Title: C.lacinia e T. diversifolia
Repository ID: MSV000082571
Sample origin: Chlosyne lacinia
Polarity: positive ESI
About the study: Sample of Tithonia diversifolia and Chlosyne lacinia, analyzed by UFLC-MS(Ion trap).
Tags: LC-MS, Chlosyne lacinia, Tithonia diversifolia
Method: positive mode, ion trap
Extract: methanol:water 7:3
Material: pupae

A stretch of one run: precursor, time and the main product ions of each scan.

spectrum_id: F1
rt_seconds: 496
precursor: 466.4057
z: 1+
mz: [361.0794, 378.1654, 379.1378, 389.0798, 402.0882, 407.1474, 408.1897, 420.1678, 421.2337, 424.1186, 448.1478, 448.3634, 449.1473, 450.5236]
y: [16, 22, 3, 11, 3, 79, 13, 100, 13, 6, 72, 5, 10, 4]

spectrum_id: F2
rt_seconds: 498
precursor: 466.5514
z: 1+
mz: [361.1335, 362.0548, 378.1577, 378.3425, 379.2036, 389.1336, 402.1767, 407.1821, 408.1721, 420.1356, 421.2061, 424.2019, 448.1672, 449.1630]
y: [12, 4, 41, 3, 8, 19, 3, 91, 18, 100, 11, 3, 97, 10]

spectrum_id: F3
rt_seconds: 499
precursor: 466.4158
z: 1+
mz: [301.1408, 337.0858, 361.0781, 362.1414, 378.1428, 378.3801, 389.1469, 402.1365, 407.1393, 408.1572, 420.1779, 421.1453, 448.1782, 449.2329]
y: [3, 3, 24, 9, 24, 4, 14, 6, 100, 10, 88, 8, 81, 8]

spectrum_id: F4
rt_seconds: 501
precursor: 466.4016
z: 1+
mz: [311.0000, 361.1469, 362.2009, 378.1434, 389.1331, 407.1424, 408.1353, 420.1685, 420.3131, 421.1717, 424.1467, 448.1852, 448.7304, 449.2044]
y: [3, 14, 6, 38, 12, 85, 7, 88, 4, 4, 3, 100, 4, 9]

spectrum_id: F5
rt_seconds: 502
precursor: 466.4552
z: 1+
mz: [301.2523, 334.2732, 361.1070, 378.1086, 379.1991, 389.1147, 404.1795, 407.1477, 408.1384, 420.1582, 421.1797, 424.1109, 448.1432, 457.3051]
y: [5, 6, 22, 27, 12, 8, 6, 100, 18, 98, 29, 4, 82, 5]

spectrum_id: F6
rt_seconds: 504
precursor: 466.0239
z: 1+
mz: [361.1381, 368.0233, 378.1299, 389.0265, 389.2292, 397.7419, 407.1336, 420.1725, 424.1581, 448.1943]
y: [16, 3, 32, 7, 4, 2, 66, 100, 2, 78]

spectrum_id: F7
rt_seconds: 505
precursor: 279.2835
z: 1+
mz: [149.1356, 165.2105, 201.1640, 205.1299, 219.1402, 223.1219, 233.2732, 261.1494]
y: [100, 6, 15, 31, 79, 4, 5, 5]

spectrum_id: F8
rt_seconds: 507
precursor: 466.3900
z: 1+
mz: [361.0919, 362.0701, 378.1515, 379.2101, 389.0703, 390.1301, 407.0986, 408.2097, 420.1565, 421.1807, 424.1178, 448.1761, 449.1653, 458.1805]
y: [19, 9, 27, 4, 13, 4, 82, 9, 100, 12, 5, 74, 12, 3]

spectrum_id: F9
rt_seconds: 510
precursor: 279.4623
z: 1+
mz: [149.1369, 191.0937, 201.0907, 204.2238, 204.8031, 205.1521, 219.1272, 237.1797, 244.9920, 261.2421]
y: [99, 2, 14, 4, 12, 47, 100, 2, 2, 3]

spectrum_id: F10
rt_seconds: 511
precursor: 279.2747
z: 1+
mz: [149.1557, 159.1798, 187.2265, 190.1169, 191.2107, 201.1162, 205.1386, 219.1334, 223.1622, 234.1794, 243.1621, 261.1794]
y: [100, 5, 5, 5, 2, 16, 38, 84, 8, 4, 6, 7]

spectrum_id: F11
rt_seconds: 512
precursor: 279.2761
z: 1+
mz: [149.1318, 201.1179, 205.0964, 219.1267, 220.0768, 225.2419]
y: [100, 6, 47, 63, 6, 2]

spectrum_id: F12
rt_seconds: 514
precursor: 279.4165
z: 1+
mz: [149.1194, 173.1170, 187.1169, 191.2063, 201.0646, 205.1525, 219.1143]
y: [100, 6, 3, 3, 12, 50, 95]

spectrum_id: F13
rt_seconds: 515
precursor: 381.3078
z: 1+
mz: [169.1994, 173.1445, 179.2005, 181.1793, 187.1880, 197.1540, 215.2006, 225.1880, 233.2032, 243.1672, 247.2400, 261.1953, 275.1761, 293.2309]
y: [14, 15, 9, 19, 20, 38, 34, 29, 15, 100, 12, 59, 23, 11]

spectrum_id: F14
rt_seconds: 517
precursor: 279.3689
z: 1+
mz: [149.1328, 155.1482, 167.1996, 191.1798, 201.1256, 204.9723, 219.1095, 223.0681, 257.2420, 261.1794]
y: [76, 2, 3, 9, 10, 11, 100, 9, 4, 4]

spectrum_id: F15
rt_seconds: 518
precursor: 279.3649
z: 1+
mz: [116.1169, 149.1448, 151.0635, 201.0970, 205.1228, 219.1256, 223.1186, 233.1209, 243.2487]
y: [4, 100, 2, 2, 71, 98, 4, 13, 10]

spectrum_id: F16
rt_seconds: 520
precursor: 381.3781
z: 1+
mz: [161.1447, 169.1779, 171.1867, 173.1643, 179.2195, 187.2136, 197.1579, 201.2068, 215.2044, 225.2080, 243.1942, 261.2291, 275.1892, 279.1567]
y: [7, 13, 15, 17, 11, 9, 28, 9, 60, 39, 100, 47, 26, 23]

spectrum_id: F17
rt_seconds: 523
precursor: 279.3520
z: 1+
mz: [149.1100, 162.1003, 191.1167, 201.1285, 202.9919, 205.1074, 219.1397, 220.0873, 233.1135, 243.1716, 261.1967]
y: [100, 4, 3, 8, 4, 25, 98, 3, 6, 6, 4]

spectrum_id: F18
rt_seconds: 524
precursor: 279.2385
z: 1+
mz: [149.1746, 191.0128, 191.2114, 201.0728, 205.0980, 219.1240, 220.0859, 237.2430, 237.9918, 243.1795]
y: [100, 12, 3, 8, 43, 88, 2, 4, 3, 3]

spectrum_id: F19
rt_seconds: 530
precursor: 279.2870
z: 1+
mz: [149.1092, 167.0544, 197.2539, 205.1506, 219.1201, 219.2570, 237.2107, 246.1482]
y: [100, 4, 3, 38, 64, 4, 7, 5]

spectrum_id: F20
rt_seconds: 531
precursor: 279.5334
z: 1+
mz: [149.1231, 159.1180, 201.1381, 201.2541, 205.1463, 206.0858, 215.2419, 219.1022, 223.1486]
y: [100, 4, 17, 2, 44, 2, 4, 79, 3]

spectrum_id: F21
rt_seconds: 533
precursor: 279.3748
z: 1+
mz: [149.1187, 201.0437, 205.1455, 219.1410, 243.2319]
y: [100, 7, 27, 58, 3]

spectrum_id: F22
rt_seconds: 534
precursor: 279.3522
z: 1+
mz: [149.1060, 173.1170, 177.1794, 201.2514, 205.1327, 215.1088, 219.0889, 223.1958, 261.1997]
y: [100, 2, 3, 21, 47, 7, 86, 5, 2]

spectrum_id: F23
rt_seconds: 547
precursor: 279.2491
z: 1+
mz: [149.1266, 190.1201, 201.1255, 205.1057, 219.1306, 223.1613, 233.2597, 243.1264, 261.2093]
y: [100, 3, 4, 44, 75, 3, 9, 3, 27]

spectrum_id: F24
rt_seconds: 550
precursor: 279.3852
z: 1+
mz: [137.1792, 149.0933, 165.1402, 187.1799, 201.1286, 205.1224, 209.1789, 215.1483, 219.1438, 220.2420, 223.0850, 243.2418, 261.1753]
y: [2, 73, 12, 5, 8, 25, 2, 2, 100, 6, 2, 8, 24]

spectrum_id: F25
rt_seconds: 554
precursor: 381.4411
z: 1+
mz: [135.1570, 173.1574, 179.0879, 181.1802, 197.1842, 201.1352, 205.1808, 215.2029, 217.2027, 225.2098, 243.1984, 261.2059, 275.1564, 279.2281]
y: [17, 18, 19, 35, 78, 29, 32, 56, 15, 88, 100, 96, 27, 16]

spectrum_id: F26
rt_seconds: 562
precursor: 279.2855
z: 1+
mz: [149.1202, 165.0857, 187.1796, 201.0740, 204.0228, 205.1354, 215.1774, 219.1141, 223.1479, 233.2277, 243.2186, 260.2420]
y: [100, 7, 3, 16, 2, 33, 4, 73, 8, 3, 8, 3]

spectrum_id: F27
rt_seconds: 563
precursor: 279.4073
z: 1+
mz: [149.1361, 156.0857, 159.1346, 167.1839, 201.1801, 205.0993, 207.9294, 219.1091, 225.1797, 233.0237, 235.1799, 237.2734, 247.1793, 261.2159]
y: [100, 4, 3, 6, 15, 50, 3, 45, 3, 3, 4, 3, 3, 4]

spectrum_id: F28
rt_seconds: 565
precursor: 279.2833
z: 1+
mz: [149.1294, 201.1900, 205.1574, 219.1461, 221.1928, 222.1169, 223.1796, 233.1396, 243.1485, 261.2469]
y: [100, 19, 35, 73, 3, 3, 4, 3, 5, 6]

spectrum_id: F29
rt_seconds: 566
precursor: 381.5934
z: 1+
mz: [179.1913, 181.1781, 187.1772, 197.2126, 199.1820, 201.2240, 205.1573, 215.1563, 225.1638, 243.2200, 247.2084, 261.1839, 275.1762, 279.2115]
y: [14, 26, 14, 34, 26, 24, 15, 76, 28, 100, 17, 74, 41, 17]

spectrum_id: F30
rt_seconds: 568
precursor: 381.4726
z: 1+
mz: [163.1769, 169.1863, 173.1962, 181.1441, 197.1867, 199.1562, 201.1428, 215.1549, 225.2086, 243.1565, 261.1875, 275.1906, 280.2114, 363.1901]
y: [14, 20, 22, 41, 63, 29, 17, 58, 33, 100, 98, 18, 11, 14]

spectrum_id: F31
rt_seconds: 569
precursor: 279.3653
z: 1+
mz: [149.1090, 200.9687, 201.2020, 203.1797, 205.1658, 219.1397, 261.2572]
y: [100, 3, 3, 6, 30, 55, 8]

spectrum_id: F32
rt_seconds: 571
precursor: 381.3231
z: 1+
mz: [171.1569, 181.1830, 187.2132, 197.1701, 199.1788, 201.2158, 215.1737, 225.1698, 233.2284, 243.2062, 261.1835, 275.2060, 279.2286, 293.2430]
y: [12, 32, 9, 34, 15, 20, 30, 43, 13, 100, 67, 17, 9, 11]

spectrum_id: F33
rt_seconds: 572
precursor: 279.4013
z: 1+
mz: [149.0996, 167.1148, 191.1467, 201.0898, 205.1461, 219.1345, 235.2420, 261.2159]
y: [79, 2, 3, 11, 45, 100, 2, 3]

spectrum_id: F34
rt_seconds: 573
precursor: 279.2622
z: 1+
mz: [149.1298, 154.9919, 173.0852, 201.1891, 205.0893, 219.1170, 233.2420, 261.3102]
y: [100, 3, 2, 16, 24, 68, 2, 3]

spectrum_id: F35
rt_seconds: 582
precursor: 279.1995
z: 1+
mz: [149.1464, 190.1795, 201.0784, 204.7824, 205.1956, 219.1453]
y: [100, 3, 10, 5, 22, 73]

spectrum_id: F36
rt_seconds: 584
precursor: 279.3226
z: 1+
mz: [131.0853, 149.0947, 201.1134, 203.0852, 205.0676, 205.2118, 219.1215, 254.2420, 261.2274]
y: [2, 99, 13, 3, 34, 10, 100, 10, 11]

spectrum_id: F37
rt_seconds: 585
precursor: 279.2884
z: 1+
mz: [149.1052, 167.1020, 171.8419, 191.1197, 201.1387, 205.1599, 219.1073, 220.1794, 223.1286, 232.2106, 243.1412, 255.7108]
y: [100, 5, 3, 5, 17, 26, 53, 3, 11, 3, 5, 6]

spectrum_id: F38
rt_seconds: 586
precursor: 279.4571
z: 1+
mz: [149.1261, 201.0988, 205.1559, 219.1082, 223.1476, 237.0544, 261.1915]
y: [100, 11, 32, 73, 5, 3, 3]

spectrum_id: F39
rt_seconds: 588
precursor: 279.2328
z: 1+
mz: [149.1702, 191.1377, 201.0831, 204.9990, 205.1969, 219.1059, 223.0855, 235.1793]
y: [100, 8, 7, 26, 17, 58, 2, 4]

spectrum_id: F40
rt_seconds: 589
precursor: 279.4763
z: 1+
mz: [149.1436, 173.1655, 201.1660, 204.7940, 205.0901, 205.2379, 215.1481, 217.2109, 219.1493, 222.9318, 223.1574, 237.2752, 247.2419, 261.2106]
y: [100, 5, 25, 8, 65, 11, 4, 3, 96, 4, 5, 4, 2, 7]

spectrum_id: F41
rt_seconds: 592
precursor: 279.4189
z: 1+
mz: [149.1313, 167.1001, 201.1791, 205.1249, 219.1252, 223.1708, 243.0895]
y: [88, 6, 16, 46, 100, 3, 2]

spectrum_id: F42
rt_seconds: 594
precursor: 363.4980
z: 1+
mz: [209.2279, 241.2149, 249.2699, 253.2690, 263.2511, 267.2653, 269.2512, 273.2361, 281.2905, 291.2631, 297.3105, 309.2348, 327.2544, 345.2970]
y: [18, 19, 19, 25, 19, 38, 20, 14, 39, 32, 24, 58, 100, 42]

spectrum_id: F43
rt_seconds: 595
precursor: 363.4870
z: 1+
mz: [209.2354, 225.2449, 241.2991, 249.2631, 251.2481, 267.2491, 269.2646, 279.3219, 281.2247, 291.2702, 297.2812, 309.2424, 327.2763, 345.3109]
y: [19, 25, 17, 24, 21, 39, 25, 18, 31, 46, 26, 88, 100, 38]

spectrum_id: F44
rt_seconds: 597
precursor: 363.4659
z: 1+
mz: [211.2087, 241.2209, 249.2935, 251.1981, 267.2620, 269.3037, 279.2183, 281.2368, 291.2419, 297.2632, 309.2510, 315.2632, 327.2982, 345.2841]
y: [20, 28, 20, 30, 36, 21, 29, 49, 61, 35, 94, 19, 100, 62]

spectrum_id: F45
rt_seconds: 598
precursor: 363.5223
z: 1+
mz: [223.1353, 225.2678, 233.1939, 249.2687, 263.2645, 267.2324, 269.2742, 279.2692, 281.2477, 291.2465, 297.2699, 309.2668, 327.2764, 345.2665]
y: [18, 18, 15, 21, 21, 44, 17, 19, 31, 22, 33, 66, 100, 52]

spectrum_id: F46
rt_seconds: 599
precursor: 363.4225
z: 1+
mz: [187.1705, 221.2408, 241.2495, 249.2425, 253.2108, 267.2690, 279.2544, 281.3352, 291.2162, 297.2971, 309.2435, 315.2730, 327.2867, 345.3170]
y: [14, 17, 17, 17, 14, 46, 16, 22, 25, 32, 47, 21, 100, 55]

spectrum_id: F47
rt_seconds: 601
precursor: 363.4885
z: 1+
mz: [223.2855, 225.1989, 237.1652, 249.2539, 263.2047, 267.2511, 269.2716, 279.2092, 281.2341, 291.2141, 297.2634, 309.2427, 327.2704, 345.3216]
y: [25, 19, 15, 20, 21, 41, 22, 17, 28, 41, 50, 100, 96, 43]

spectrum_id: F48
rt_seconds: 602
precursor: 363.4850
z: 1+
mz: [207.1450, 223.2184, 227.2567, 239.2282, 249.2219, 251.2389, 267.3162, 269.3016, 273.2395, 281.2733, 291.2408, 309.2802, 327.2528, 345.2874]
y: [17, 21, 17, 27, 29, 22, 55, 21, 16, 50, 22, 63, 100, 52]

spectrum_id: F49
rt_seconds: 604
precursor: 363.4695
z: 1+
mz: [159.0793, 177.2108, 223.2572, 225.2148, 251.2043, 265.2839, 269.2570, 281.2234, 291.2175, 297.2307, 309.2579, 315.3538, 327.3045, 345.3239]
y: [22, 15, 52, 23, 32, 20, 16, 36, 29, 16, 89, 15, 100, 56]

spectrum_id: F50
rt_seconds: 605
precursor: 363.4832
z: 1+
mz: [223.2281, 249.2505, 251.2097, 263.2422, 267.2247, 269.2630, 273.2514, 281.2174, 291.2580, 297.2918, 309.2580, 315.2809, 327.2849, 345.2684]
y: [21, 34, 20, 20, 44, 18, 17, 32, 49, 42, 100, 17, 72, 43]

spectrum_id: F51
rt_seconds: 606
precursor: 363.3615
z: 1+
mz: [121.1583, 229.1974, 243.2101, 249.2445, 263.1783, 267.2693, 269.2806, 279.2243, 281.2635, 291.3125, 297.2422, 309.2577, 327.2566, 345.2805]
y: [29, 13, 15, 34, 16, 20, 18, 15, 26, 51, 23, 69, 100, 41]

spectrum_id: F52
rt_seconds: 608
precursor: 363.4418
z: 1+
mz: [215.2651, 225.2313, 243.2021, 249.2094, 251.2152, 253.3138, 267.2758, 269.2620, 281.2715, 291.3235, 297.2800, 309.2683, 327.2455, 345.2246]
y: [20, 50, 24, 20, 30, 27, 55, 26, 34, 23, 43, 90, 100, 64]

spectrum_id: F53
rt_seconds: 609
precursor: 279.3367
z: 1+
mz: [149.1203, 191.1718, 199.0857, 201.0308, 205.1283, 209.2420, 219.1433, 223.0627, 243.0539, 261.2382]
y: [100, 13, 4, 23, 53, 3, 57, 4, 2, 3]

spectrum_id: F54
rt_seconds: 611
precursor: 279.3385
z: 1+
mz: [149.1318, 167.0860, 187.2108, 191.1819, 201.0959, 204.2108, 205.1546, 219.1118, 221.1124, 257.2731, 261.3096]
y: [71, 5, 3, 3, 27, 3, 35, 100, 5, 4, 4]

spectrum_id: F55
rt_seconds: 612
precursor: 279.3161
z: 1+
mz: [149.1447, 153.9608, 167.1481, 187.0859, 201.2072, 205.1137, 219.0978, 223.2309, 243.0854, 255.9924, 261.2290]
y: [100, 3, 2, 3, 20, 55, 92, 3, 3, 5, 7]

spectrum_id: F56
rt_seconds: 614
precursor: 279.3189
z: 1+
mz: [133.0543, 149.1290, 159.1165, 191.1505, 201.1338, 205.1736, 215.1796, 219.1482, 223.2107, 225.1796, 243.2420, 262.1483]
y: [2, 86, 2, 5, 18, 39, 5, 100, 5, 3, 4, 3]

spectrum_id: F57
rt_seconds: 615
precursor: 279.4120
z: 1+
mz: [149.1098, 173.2040, 201.1530, 205.1279, 219.1023, 220.0383, 223.1106, 232.2733, 243.1470, 261.2419]
y: [65, 5, 13, 36, 100, 4, 5, 5, 2, 3]

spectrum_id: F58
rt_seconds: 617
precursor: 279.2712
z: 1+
mz: [123.1171, 135.1371, 149.1200, 159.1851, 195.2107, 201.1241, 204.2117, 205.1488, 219.1653, 235.2104, 242.1794, 243.2895, 247.2422, 260.3155]
y: [3, 6, 99, 5, 4, 14, 3, 51, 100, 2, 3, 6, 3, 3]

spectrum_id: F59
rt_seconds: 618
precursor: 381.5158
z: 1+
mz: [161.1501, 163.1530, 181.2138, 187.0983, 197.1713, 199.2302, 201.1751, 215.1573, 225.1905, 243.1616, 247.2791, 261.1978, 275.2056, 293.1519]
y: [22, 20, 24, 25, 47, 19, 34, 58, 38, 100, 18, 96, 25, 17]

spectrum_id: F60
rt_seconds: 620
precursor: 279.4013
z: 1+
mz: [125.1170, 149.1401, 159.1170, 201.1857, 205.0648, 207.2106, 219.1514, 223.2733, 261.1633]
y: [4, 100, 8, 17, 45, 6, 83, 3, 6]

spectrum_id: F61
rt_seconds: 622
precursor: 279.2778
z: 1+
mz: [149.1260, 163.2103, 167.0735, 201.0994, 205.1167, 219.1140, 223.2248, 233.2729, 243.2677, 251.3045, 260.2733, 261.3118]
y: [100, 5, 4, 19, 42, 76, 4, 4, 5, 3, 3, 7]

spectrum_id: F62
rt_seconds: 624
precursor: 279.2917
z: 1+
mz: [149.1228, 201.0086, 201.2012, 205.1356, 215.1481, 219.1234, 223.0643]
y: [52, 6, 3, 38, 3, 100, 5]

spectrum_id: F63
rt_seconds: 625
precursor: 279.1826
mz: [149.1157, 191.1793, 201.1928, 205.1350, 219.1033, 223.2061, 261.2045]
y: [100, 4, 6, 48, 70, 7, 4]

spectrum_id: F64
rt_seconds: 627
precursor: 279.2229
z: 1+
mz: [149.1435, 201.1553, 205.1262, 219.1249]
y: [100, 14, 22, 71]

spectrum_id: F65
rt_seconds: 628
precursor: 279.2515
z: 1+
mz: [139.0726, 149.0990, 159.0858, 167.1173, 201.1467, 205.0737, 215.2727, 219.0918, 261.1932]
y: [2, 100, 3, 7, 12, 31, 3, 75, 7]

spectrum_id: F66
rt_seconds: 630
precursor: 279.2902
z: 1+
mz: [149.1175, 173.1169, 175.1796, 191.2422, 201.0707, 203.9317, 205.1387, 219.1837, 261.1846]
y: [100, 3, 4, 2, 10, 7, 55, 64, 7]

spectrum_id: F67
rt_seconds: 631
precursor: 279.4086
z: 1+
mz: [149.1151, 167.0448, 201.1062, 202.1171, 205.0875, 205.2386, 219.1157, 223.2056]
y: [71, 3, 15, 2, 30, 4, 100, 5]

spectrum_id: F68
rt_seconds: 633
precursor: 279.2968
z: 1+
mz: [149.0772, 149.8386, 159.1482, 173.1483, 201.1590, 205.1303, 219.1282, 223.1483, 260.2420, 261.1503]
y: [100, 3, 4, 2, 29, 44, 90, 2, 6, 6]

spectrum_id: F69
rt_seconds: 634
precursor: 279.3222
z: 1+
mz: [149.1255, 167.1219, 173.1169, 177.1331, 201.0926, 205.0385, 219.1398, 222.8974, 223.2448, 261.2418]
y: [85, 2, 2, 2, 30, 34, 100, 3, 16, 4]

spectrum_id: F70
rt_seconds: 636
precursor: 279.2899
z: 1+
mz: [149.1062, 167.0556, 191.0559, 195.2107, 201.1544, 205.1099, 219.1245, 220.0545, 222.2732, 223.1789, 261.1432]
y: [100, 5, 13, 5, 3, 64, 88, 2, 4, 2, 9]

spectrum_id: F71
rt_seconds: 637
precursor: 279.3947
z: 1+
mz: [121.0542, 135.1796, 149.0985, 197.2104, 201.1075, 205.0848, 219.1382, 237.2421, 261.2343]
y: [3, 3, 94, 4, 16, 45, 100, 5, 9]

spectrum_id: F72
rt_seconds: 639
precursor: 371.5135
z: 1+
mz: [129.1419, 147.1607, 218.1794, 223.2733, 241.2569, 354.2733, 355.1364]
y: [100, 38, 4, 5, 31, 4, 6]

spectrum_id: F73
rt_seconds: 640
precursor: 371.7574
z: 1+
mz: [139.1481, 143.1794, 147.1505, 154.1794, 189.0858, 219.1796, 240.9506, 241.2136, 242.2107, 258.9652, 259.2413, 267.0233, 335.2721, 355.2721]
y: [8, 7, 100, 7, 5, 4, 10, 35, 8, 6, 93, 4, 7, 4]

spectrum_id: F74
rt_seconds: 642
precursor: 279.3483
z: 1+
mz: [137.1797, 149.0922, 167.1351, 191.1478, 201.1647, 205.1195, 219.1296, 221.2321, 243.2411, 260.3033, 261.3264]
y: [3, 100, 3, 2, 22, 37, 87, 2, 4, 3, 9]

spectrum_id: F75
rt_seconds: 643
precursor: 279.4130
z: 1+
mz: [149.1160, 153.1171, 163.1482, 167.1792, 175.0858, 182.1793, 201.1142, 205.1216, 219.1177, 223.1177, 233.0234, 237.1798, 256.0541, 256.8046]
y: [100, 2, 4, 3, 2, 2, 14, 37, 100, 3, 3, 3, 3, 4]

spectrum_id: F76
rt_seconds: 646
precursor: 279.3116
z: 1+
mz: [149.1278, 161.2105, 167.1794, 201.0922, 205.1759, 215.1575, 219.1208, 222.9919, 237.2246, 237.8984, 247.0538, 260.2800, 261.1172, 263.1170]
y: [100, 3, 8, 30, 34, 9, 86, 7, 3, 3, 2, 4, 18, 11]

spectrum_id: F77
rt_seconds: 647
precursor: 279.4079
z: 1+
mz: [149.1384, 201.0206, 205.1813, 219.1189, 260.2420, 261.2177]
y: [92, 7, 47, 100, 6, 6]

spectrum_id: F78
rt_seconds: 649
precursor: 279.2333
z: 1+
mz: [149.1429, 197.2110, 201.1055, 205.1425, 219.1235, 223.0966]
y: [100, 3, 17, 46, 65, 12]

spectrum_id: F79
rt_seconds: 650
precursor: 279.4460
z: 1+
mz: [149.1328, 173.1792, 199.1481, 201.1143, 205.1524, 219.1268, 223.0920, 243.2530, 261.1390]
y: [100, 2, 2, 21, 47, 92, 3, 4, 7]

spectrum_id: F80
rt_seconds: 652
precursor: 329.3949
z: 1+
mz: [163.2025, 171.2094, 185.2300, 189.1557, 201.2245, 207.2032, 219.1998, 229.2610, 235.2816, 239.2852, 257.2811, 275.2919, 293.3090, 311.2943]
y: [7, 5, 4, 5, 12, 5, 10, 6, 5, 26, 28, 100, 77, 38]

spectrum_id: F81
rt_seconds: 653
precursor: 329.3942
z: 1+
mz: [145.1590, 185.1932, 187.2074, 189.2057, 193.1947, 215.1965, 219.1352, 229.2886, 235.2859, 239.2881, 257.2519, 275.2768, 293.2753, 311.2928]
y: [4, 8, 7, 6, 4, 4, 3, 4, 4, 21, 39, 100, 82, 62]

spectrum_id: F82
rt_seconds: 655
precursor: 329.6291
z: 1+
mz: [167.1437, 171.2142, 173.2089, 177.2186, 185.1864, 187.2274, 201.2381, 225.2153, 229.1643, 239.2262, 257.2356, 275.2917, 293.3039, 311.2897]
y: [4, 8, 3, 8, 3, 4, 11, 3, 3, 18, 36, 100, 63, 43]

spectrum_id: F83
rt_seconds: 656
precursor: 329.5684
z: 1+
mz: [159.2076, 173.2260, 177.1985, 185.2113, 201.2107, 207.2203, 215.2497, 225.2566, 229.2699, 239.2202, 257.2484, 275.2622, 293.2734, 311.2962]
y: [5, 9, 8, 10, 8, 5, 5, 5, 5, 14, 35, 100, 55, 47]

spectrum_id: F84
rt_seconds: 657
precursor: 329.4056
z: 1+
mz: [149.1589, 159.0832, 173.2029, 177.1842, 179.1840, 189.2017, 211.2371, 221.1281, 235.2288, 239.2467, 257.2372, 275.3228, 293.2933, 311.3065]
y: [6, 7, 21, 10, 7, 6, 8, 7, 9, 22, 38, 100, 88, 47]

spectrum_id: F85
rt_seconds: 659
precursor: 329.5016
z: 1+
mz: [171.1776, 173.1718, 177.2216, 185.1884, 189.1437, 197.2487, 201.2393, 205.1794, 219.2303, 239.2260, 257.2620, 275.2786, 293.2822, 311.2792]
y: [4, 8, 6, 5, 7, 4, 15, 6, 4, 16, 20, 100, 66, 32]

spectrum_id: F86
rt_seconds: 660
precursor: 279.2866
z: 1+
mz: [149.1238, 167.1169, 201.1174, 205.1278, 219.1491, 223.1031, 243.1838]
y: [100, 2, 10, 39, 50, 12, 5]

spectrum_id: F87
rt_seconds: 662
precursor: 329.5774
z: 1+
mz: [173.1883, 177.2274, 181.2108, 183.1842, 185.2151, 187.1460, 201.1980, 207.2141, 235.2967, 239.2413, 257.2748, 275.2558, 293.2591, 311.2891]
y: [11, 7, 5, 7, 7, 7, 9, 8, 6, 8, 47, 86, 100, 82]

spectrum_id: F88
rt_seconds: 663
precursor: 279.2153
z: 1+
mz: [113.0857, 149.1174, 189.2421, 201.1360, 205.1211, 219.1216, 221.2427, 261.2360]
y: [2, 100, 4, 9, 23, 43, 7, 5]

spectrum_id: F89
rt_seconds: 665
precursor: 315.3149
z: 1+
mz: [119.1241, 127.1398, 149.1908, 161.1782, 163.2118, 173.2099, 187.1910, 197.0551, 201.1086, 221.2793, 261.3200, 273.2792, 279.3261, 297.3113]
y: [6, 5, 5, 11, 12, 29, 6, 7, 6, 11, 100, 9, 100, 97]

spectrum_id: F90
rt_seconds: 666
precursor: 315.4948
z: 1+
mz: [119.1587, 147.1526, 173.2053, 179.2048, 187.1550, 193.2357, 203.2543, 207.2092, 211.2157, 215.2349, 221.2278, 261.3025, 279.2855, 297.2990]
y: [6, 11, 24, 8, 11, 6, 10, 7, 7, 6, 21, 100, 89, 88]

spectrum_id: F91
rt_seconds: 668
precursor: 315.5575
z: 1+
mz: [105.0974, 131.1646, 139.1792, 161.2116, 194.9922, 195.2517, 201.2500, 215.0901, 221.2655, 243.3061, 260.9632, 261.3021, 279.2782, 297.3052]
y: [4, 3, 3, 17, 4, 2, 4, 3, 15, 17, 2, 94, 100, 78]
